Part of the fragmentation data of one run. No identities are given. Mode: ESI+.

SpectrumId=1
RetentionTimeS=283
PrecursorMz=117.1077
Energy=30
Mass	RelativeIntensity (%)
75.0633	14
89.0902	100
107.1011	15
END

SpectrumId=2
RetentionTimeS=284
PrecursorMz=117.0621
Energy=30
Mass	RelativeIntensity (%)
75.0634	6
89.0901	100
107.1005	7
END

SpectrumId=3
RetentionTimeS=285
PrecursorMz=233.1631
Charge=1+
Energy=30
Mass	RelativeIntensity (%)
117.0851	100
END

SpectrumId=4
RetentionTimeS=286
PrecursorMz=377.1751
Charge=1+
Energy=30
Mass	RelativeIntensity (%)
117.0851	100
END

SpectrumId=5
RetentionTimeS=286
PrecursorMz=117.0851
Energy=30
Mass	RelativeIntensity (%)
75.0632	1
89.0902	8
117.0851	100
END

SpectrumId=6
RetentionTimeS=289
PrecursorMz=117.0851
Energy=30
Mass	RelativeIntensity (%)
75.0633	1
89.0901	10
117.0851	100
END

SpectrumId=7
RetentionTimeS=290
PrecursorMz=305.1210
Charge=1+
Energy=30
Mass	RelativeIntensity (%)
143.0681	2
305.1210	100
END

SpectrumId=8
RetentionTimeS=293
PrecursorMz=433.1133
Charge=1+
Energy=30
Mass	RelativeIntensity (%)
287.0551	100
END

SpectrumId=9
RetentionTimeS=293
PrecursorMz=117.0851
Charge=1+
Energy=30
Mass	RelativeIntensity (%)
51.0183	1
75.0632	1
89.0903	9
107.1007	1
117.0851	100
END

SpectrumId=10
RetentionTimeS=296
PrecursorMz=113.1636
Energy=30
Mass	RelativeIntensity (%)
67.0546	71
70.0287	100
70.0654	59
95.0495	59
96.0444	100
END

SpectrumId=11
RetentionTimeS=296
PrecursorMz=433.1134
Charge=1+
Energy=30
Mass	RelativeIntensity (%)
287.0551	100
END

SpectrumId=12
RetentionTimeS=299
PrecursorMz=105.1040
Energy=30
Mass	RelativeIntensity (%)
58.0655	6
59.0688	9
60.0811	74
61.0844	100
END

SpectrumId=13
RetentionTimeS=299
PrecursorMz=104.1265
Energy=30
Mass	RelativeIntensity (%)
58.0655	8
60.0811	100
END

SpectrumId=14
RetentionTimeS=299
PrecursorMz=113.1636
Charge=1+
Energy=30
Mass	RelativeIntensity (%)
70.9791	80
88.0843	99
100.9735	100
END

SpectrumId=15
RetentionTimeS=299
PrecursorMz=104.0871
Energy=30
Mass	RelativeIntensity (%)
58.0654	8
59.0734	3
60.0811	100
END

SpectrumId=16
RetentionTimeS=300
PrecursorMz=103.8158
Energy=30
Mass	RelativeIntensity (%)
58.0655	8
59.0734	3
60.0811	100
END

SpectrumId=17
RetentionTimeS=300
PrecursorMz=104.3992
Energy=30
Mass	RelativeIntensity (%)
58.0654	9
59.0734	3
60.0811	100
END

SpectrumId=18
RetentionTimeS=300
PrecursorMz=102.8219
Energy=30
Mass	RelativeIntensity (%)
58.0654	21
74.0966	36
75.0998	100
END

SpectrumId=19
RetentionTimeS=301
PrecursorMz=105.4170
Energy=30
Mass	RelativeIntensity (%)
58.0655	5
59.0687	9
60.0811	76
61.0844	100
END

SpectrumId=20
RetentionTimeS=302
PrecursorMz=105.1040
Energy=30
Mass	RelativeIntensity (%)
58.0655	5
59.0687	8
60.0811	73
61.0844	100
END

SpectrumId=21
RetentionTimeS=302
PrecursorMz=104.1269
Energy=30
Mass	RelativeIntensity (%)
58.0655	9
59.0733	2
60.0811	100
END

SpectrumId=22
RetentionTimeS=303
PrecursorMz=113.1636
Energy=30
Mass	RelativeIntensity (%)
66.1155	1
69.1374	25
113.1635	100
END

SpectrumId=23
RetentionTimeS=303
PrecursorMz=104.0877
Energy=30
Mass	RelativeIntensity (%)
58.0654	9
59.0733	3
60.0811	100
END

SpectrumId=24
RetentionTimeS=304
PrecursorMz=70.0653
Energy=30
Mass	RelativeIntensity (%)
68.0496	2
70.0652	100
END

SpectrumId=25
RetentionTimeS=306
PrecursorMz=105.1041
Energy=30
Mass	RelativeIntensity (%)
58.0655	6
59.0688	9
60.0811	67
61.0844	100
END

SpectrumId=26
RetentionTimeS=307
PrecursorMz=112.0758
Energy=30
Mass	RelativeIntensity (%)
70.0653	100
END

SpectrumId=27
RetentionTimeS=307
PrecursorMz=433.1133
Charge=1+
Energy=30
Mass	RelativeIntensity (%)
287.0552	100
END

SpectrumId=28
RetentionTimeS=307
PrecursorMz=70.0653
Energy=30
Mass	RelativeIntensity (%)
68.0497	2
70.0653	100
END

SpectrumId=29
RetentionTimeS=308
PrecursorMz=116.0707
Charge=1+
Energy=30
Mass	RelativeIntensity (%)
70.0653	100
116.0708	28
END

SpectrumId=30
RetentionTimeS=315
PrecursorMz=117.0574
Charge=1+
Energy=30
Mass	RelativeIntensity (%)
66.0465	2
89.0387	1
90.0465	7
117.0574	100
END

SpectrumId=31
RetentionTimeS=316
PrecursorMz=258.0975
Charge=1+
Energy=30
Mass	RelativeIntensity (%)
96.0445	100
END

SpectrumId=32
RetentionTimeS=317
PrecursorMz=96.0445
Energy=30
Mass	RelativeIntensity (%)
68.0496	4
96.0444	100
END

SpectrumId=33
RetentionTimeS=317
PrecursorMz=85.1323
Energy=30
Mass	RelativeIntensity (%)
57.0339	100
END

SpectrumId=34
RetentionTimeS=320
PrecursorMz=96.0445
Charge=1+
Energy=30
Mass	RelativeIntensity (%)
68.0497	4
96.0444	100
END

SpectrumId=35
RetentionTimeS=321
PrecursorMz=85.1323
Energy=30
Mass	RelativeIntensity (%)
66.1156	51
68.1296	100
85.1323	44
END

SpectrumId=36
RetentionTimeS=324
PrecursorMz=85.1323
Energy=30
Mass	RelativeIntensity (%)
66.1156	51
68.1296	100
85.1323	42
END

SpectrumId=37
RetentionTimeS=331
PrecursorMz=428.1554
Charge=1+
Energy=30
Mass	RelativeIntensity (%)
70.0653	3
88.0758	100
179.1100	2
END

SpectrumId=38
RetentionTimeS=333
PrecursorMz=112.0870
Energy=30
Mass	RelativeIntensity (%)
70.0653	100
112.0873	2
END

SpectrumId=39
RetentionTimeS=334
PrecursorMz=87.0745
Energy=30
Mass	RelativeIntensity (%)
70.0652	100
END

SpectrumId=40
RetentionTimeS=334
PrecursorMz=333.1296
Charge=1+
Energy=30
Mass	RelativeIntensity (%)
59.0607	100
88.0754	2
171.0630	6
183.0400	3
END

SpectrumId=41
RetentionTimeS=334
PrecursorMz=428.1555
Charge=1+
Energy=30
Mass	RelativeIntensity (%)
70.0653	3
88.0758	100
179.1102	4
END

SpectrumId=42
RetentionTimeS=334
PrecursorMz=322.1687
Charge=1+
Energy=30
Mass	RelativeIntensity (%)
88.0758	100
189.0946	4
235.1002	8
END

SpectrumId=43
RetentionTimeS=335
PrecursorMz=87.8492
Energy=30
Mass	RelativeIntensity (%)
68.0496	3
70.0653	100
END

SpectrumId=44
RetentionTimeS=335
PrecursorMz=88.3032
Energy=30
Mass	RelativeIntensity (%)
68.0497	3
70.0653	100
END

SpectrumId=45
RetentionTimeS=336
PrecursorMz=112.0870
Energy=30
Mass	RelativeIntensity (%)
70.0653	100
END

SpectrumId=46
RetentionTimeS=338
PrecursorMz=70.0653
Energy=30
Mass	RelativeIntensity (%)
68.0496	2
70.0653	100
END

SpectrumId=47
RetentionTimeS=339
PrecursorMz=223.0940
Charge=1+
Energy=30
Mass	RelativeIntensity (%)
112.0505	100
END

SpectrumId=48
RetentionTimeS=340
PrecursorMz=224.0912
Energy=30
Mass	RelativeIntensity (%)
112.0507	100
113.0482	9
113.0545	71
END

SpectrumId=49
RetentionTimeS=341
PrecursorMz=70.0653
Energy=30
Mass	RelativeIntensity (%)
68.0497	3
70.0653	100
END

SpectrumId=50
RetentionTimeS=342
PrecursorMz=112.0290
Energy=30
Mass	RelativeIntensity (%)
69.0449	36
94.0400	11
95.0241	100
END

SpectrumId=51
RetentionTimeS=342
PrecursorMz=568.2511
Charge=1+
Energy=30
Mass	RelativeIntensity (%)
112.0506	100
END

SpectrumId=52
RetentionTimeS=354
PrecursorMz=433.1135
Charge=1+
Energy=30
Mass	RelativeIntensity (%)
287.0552	100
END

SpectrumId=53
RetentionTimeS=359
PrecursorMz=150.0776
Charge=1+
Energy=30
Mass	RelativeIntensity (%)
150.0489	1
150.0552	1
150.0776	100
150.0997	1
150.1062	1
END

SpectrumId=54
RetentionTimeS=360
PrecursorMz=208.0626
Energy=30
Mass	RelativeIntensity (%)
119.0493	11
120.0526	27
130.0653	23
131.0687	100
148.0476	39
163.0407	10
174.0331	13
175.0404	52
176.0426	93
191.0595	14
END

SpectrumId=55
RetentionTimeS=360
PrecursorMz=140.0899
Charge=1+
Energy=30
Mass	RelativeIntensity (%)
96.0445	1
97.0841	7
113.0790	2
140.0899	100
END

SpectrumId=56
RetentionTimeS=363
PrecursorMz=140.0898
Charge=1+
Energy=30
Mass	RelativeIntensity (%)
95.0683	1
97.0841	7
113.0790	2
140.0898	100
END

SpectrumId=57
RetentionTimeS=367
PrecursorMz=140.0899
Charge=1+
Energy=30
Mass	RelativeIntensity (%)
97.0841	7
113.0788	2
140.0899	100
END

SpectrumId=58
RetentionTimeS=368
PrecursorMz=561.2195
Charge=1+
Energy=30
Mass	RelativeIntensity (%)
60.0559	100
END

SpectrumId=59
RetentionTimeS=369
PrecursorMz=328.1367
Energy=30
Mass	RelativeIntensity (%)
60.0559	100
END

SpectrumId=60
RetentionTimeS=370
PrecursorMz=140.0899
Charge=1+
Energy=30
Mass	RelativeIntensity (%)
97.0841	7
113.0787	2
140.0899	100
END

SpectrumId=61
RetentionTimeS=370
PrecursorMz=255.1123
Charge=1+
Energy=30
Mass	RelativeIntensity (%)
60.0559	100
124.0394	3
END

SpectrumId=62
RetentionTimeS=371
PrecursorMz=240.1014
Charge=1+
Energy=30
Mass	RelativeIntensity (%)
196.0640	100
240.1019	29
END

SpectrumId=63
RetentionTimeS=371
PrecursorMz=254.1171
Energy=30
Mass	RelativeIntensity (%)
59.0607	100
END

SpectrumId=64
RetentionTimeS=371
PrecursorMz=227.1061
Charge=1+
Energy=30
Mass	RelativeIntensity (%)
196.0639	100
END

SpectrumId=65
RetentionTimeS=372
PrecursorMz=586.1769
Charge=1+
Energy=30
Mass	RelativeIntensity (%)
196.0639	100
391.1204	6
END

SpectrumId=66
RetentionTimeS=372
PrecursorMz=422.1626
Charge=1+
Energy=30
Mass	RelativeIntensity (%)
196.0640	100
213.8853	7
227.1059	11
END

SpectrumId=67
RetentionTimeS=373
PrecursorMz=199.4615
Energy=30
Mass	RelativeIntensity (%)
71.0683	7
100.0758	27
101.0792	100
115.0948	47
154.0331	9
155.0364	13
END

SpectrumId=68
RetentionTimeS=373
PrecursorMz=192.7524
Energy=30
Mass	RelativeIntensity (%)
127.1229	50
133.0648	65
161.0592	100
END

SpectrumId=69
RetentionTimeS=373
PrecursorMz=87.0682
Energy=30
Mass	RelativeIntensity (%)
53.0575	72
70.0654	100
75.1538	70
78.6123	94
80.8374	75
END

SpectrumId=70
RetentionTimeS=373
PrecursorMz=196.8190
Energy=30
Mass	RelativeIntensity (%)
71.0686	9
100.0757	38
101.0792	100
115.0949	50
153.0411	17
END

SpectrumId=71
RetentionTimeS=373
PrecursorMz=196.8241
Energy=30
Mass	RelativeIntensity (%)
100.0757	35
101.0792	100
115.0950	51
153.0413	22
END

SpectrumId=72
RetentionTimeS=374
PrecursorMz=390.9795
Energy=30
Mass	RelativeIntensity (%)
196.0640	100
END

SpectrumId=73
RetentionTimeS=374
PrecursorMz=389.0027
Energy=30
Mass	RelativeIntensity (%)
55.0184	8
68.4968	8
91.1459	9
194.1541	100
196.0638	20
END

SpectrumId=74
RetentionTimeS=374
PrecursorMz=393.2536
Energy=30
Mass	RelativeIntensity (%)
196.0640	100
197.0671	11
198.0593	79
END

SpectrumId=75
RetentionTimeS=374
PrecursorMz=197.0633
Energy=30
Mass	RelativeIntensity (%)
100.0758	2
101.0792	5
108.0113	1
115.0948	3
153.0408	1
197.0666	100
END

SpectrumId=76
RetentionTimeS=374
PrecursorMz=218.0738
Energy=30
Mass	RelativeIntensity (%)
114.0911	100
END

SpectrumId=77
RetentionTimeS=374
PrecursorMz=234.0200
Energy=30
Mass	RelativeIntensity (%)
217.9120	1
234.0199	100
END

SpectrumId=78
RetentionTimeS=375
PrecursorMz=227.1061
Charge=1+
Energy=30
Mass	RelativeIntensity (%)
196.0639	100
END

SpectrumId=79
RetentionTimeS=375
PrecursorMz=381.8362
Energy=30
Mass	RelativeIntensity (%)
91.0491	38
217.2674	70
220.1194	100
246.2418	41
END

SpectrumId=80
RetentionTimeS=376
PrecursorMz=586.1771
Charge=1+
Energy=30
Mass	RelativeIntensity (%)
196.0640	100
391.1209	7
END

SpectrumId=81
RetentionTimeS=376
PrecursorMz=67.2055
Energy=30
Mass	RelativeIntensity (%)
59.0599	100
END

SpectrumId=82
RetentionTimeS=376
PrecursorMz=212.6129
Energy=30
Mass	RelativeIntensity (%)
54.8714	8
82.9620	7
88.3633	8
111.0028	9
144.6128	8
196.0641	100
END

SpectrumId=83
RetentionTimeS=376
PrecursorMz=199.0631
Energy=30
Mass	RelativeIntensity (%)
100.0759	2
101.0792	6
115.0950	3
155.0368	1
199.0631	100
END

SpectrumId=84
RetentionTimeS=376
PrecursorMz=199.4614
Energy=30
Mass	RelativeIntensity (%)
71.0684	8
100.0757	30
101.0792	100
110.0073	9
115.0950	49
155.0370	13
END

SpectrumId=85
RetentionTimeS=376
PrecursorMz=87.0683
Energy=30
Mass	RelativeIntensity (%)
64.0210	80
70.0655	100
79.2108	69
END

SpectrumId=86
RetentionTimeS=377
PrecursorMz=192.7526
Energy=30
Mass	RelativeIntensity (%)
61.0022	24
109.1193	27
161.0601	100
END

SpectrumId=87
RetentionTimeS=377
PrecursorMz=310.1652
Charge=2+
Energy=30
Mass	RelativeIntensity (%)
59.0732	4
114.5652	4
126.0676	3
144.1020	2
207.0652	3
251.0914	100
252.0948	8
280.1218	4
310.1647	72
332.1255	12
END

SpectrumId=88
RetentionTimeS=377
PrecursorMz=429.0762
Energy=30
Mass	RelativeIntensity (%)
234.0199	100
END

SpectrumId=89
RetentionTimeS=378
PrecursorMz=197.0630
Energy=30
Mass	RelativeIntensity (%)
100.0758	2
101.0791	5
115.0950	3
153.0412	1
197.0668	100
END

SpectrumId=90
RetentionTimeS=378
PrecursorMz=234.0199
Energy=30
Mass	RelativeIntensity (%)
217.2488	2
234.0199	100
END

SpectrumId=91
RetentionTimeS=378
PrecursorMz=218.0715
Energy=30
Mass	RelativeIntensity (%)
114.0914	100
END

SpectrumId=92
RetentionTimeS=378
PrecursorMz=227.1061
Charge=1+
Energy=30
Mass	RelativeIntensity (%)
196.0640	100
END

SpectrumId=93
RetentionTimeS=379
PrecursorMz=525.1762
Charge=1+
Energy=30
Mass	RelativeIntensity (%)
150.0551	64
168.0656	100
330.1185	9
END

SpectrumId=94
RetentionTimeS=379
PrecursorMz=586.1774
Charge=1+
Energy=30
Mass	RelativeIntensity (%)
196.0640	100
391.1205	7
END

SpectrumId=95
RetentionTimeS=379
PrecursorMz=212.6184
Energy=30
Mass	RelativeIntensity (%)
50.4456	7
59.4669	10
64.8696	8
68.2989	7
71.7546	9
88.6716	9
145.3154	8
168.5475	8
196.0639	100
END

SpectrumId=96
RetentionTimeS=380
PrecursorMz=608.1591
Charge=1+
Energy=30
Mass	RelativeIntensity (%)
218.0460	100
413.1028	7
END

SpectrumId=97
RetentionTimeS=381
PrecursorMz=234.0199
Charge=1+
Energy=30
Mass	RelativeIntensity (%)
218.0394	2
234.0200	100
END

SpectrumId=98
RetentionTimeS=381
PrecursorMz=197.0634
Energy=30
Mass	RelativeIntensity (%)
100.0758	2
101.0792	5
108.0113	1
115.0950	2
153.0408	1
197.0668	100
END

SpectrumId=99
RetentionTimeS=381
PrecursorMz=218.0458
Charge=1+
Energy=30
Mass	RelativeIntensity (%)
114.0914	2
218.0460	100
END

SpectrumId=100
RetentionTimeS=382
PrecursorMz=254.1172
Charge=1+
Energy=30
Mass	RelativeIntensity (%)
59.0607	100
END

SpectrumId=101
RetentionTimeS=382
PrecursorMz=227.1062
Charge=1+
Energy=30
Mass	RelativeIntensity (%)
196.0640	100
END

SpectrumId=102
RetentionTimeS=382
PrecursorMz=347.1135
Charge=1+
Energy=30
Mass	RelativeIntensity (%)
152.0568	100
196.0641	5
END

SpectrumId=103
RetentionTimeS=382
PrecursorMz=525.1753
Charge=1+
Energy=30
Mass	RelativeIntensity (%)
150.0551	62
168.0657	100
330.1187	10
END

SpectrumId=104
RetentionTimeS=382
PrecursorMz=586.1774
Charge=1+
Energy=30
Mass	RelativeIntensity (%)
196.0640	100
391.1203	9
END

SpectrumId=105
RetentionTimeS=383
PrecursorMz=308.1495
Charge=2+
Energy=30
Mass	RelativeIntensity (%)
104.1071	7
204.0592	3
211.0489	3
218.0573	3
233.0623	3
240.5860	5
249.0762	10
278.6126	100
279.1143	19
308.1493	48
END

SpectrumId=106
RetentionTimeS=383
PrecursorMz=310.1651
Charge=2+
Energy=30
Mass	RelativeIntensity (%)
58.0655	5
59.0733	12
92.5521	5
114.5653	11
126.0676	11
144.1021	7
251.0915	100
252.0950	9
310.1650	84
332.1256	39
END

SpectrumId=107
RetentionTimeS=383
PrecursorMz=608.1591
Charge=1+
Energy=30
Mass	RelativeIntensity (%)
218.0459	100
413.1021	7
END

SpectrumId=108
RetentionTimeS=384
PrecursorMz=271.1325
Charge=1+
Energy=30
Mass	RelativeIntensity (%)
58.0655	21
76.0758	93
196.0640	100
271.1331	3
END

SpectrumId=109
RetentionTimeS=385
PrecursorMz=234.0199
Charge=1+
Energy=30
Mass	RelativeIntensity (%)
234.0199	100
END

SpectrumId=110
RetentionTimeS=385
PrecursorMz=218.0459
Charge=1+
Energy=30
Mass	RelativeIntensity (%)
114.0916	2
218.0460	100
END

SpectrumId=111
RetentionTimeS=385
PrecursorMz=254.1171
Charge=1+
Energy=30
Mass	RelativeIntensity (%)
59.0607	100
END

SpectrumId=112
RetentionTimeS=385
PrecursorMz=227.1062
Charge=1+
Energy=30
Mass	RelativeIntensity (%)
95.0128	4
196.0640	100
END

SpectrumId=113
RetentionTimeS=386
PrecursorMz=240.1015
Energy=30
Mass	RelativeIntensity (%)
196.0641	100
214.3776	7
240.1021	36
END

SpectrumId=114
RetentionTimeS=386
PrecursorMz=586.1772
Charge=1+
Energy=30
Mass	RelativeIntensity (%)
196.0640	100
234.0198	22
391.0829	2
391.1217	4
END

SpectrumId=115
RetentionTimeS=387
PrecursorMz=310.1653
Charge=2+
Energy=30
Mass	RelativeIntensity (%)
59.0733	18
114.5653	16
126.0676	17
144.1019	10
229.1310	7
251.0916	76
252.0949	7
310.1651	100
332.1256	60
333.1294	7
END

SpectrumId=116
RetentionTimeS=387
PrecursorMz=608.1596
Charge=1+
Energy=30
Mass	RelativeIntensity (%)
218.0459	100
413.1022	8
END

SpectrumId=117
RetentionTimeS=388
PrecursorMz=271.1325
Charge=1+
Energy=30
Mass	RelativeIntensity (%)
58.0655	20
76.0758	94
196.0641	100
271.1327	2
END

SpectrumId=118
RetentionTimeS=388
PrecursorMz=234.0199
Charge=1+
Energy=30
Mass	RelativeIntensity (%)
234.0200	100
234.1242	2
END

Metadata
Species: Arabidopsis thaliana
MS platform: Thermo Q Exactive HF hybrid Orbitrap
Sample: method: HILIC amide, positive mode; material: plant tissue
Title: Arabidopsis Nit1 knockout metabolomics
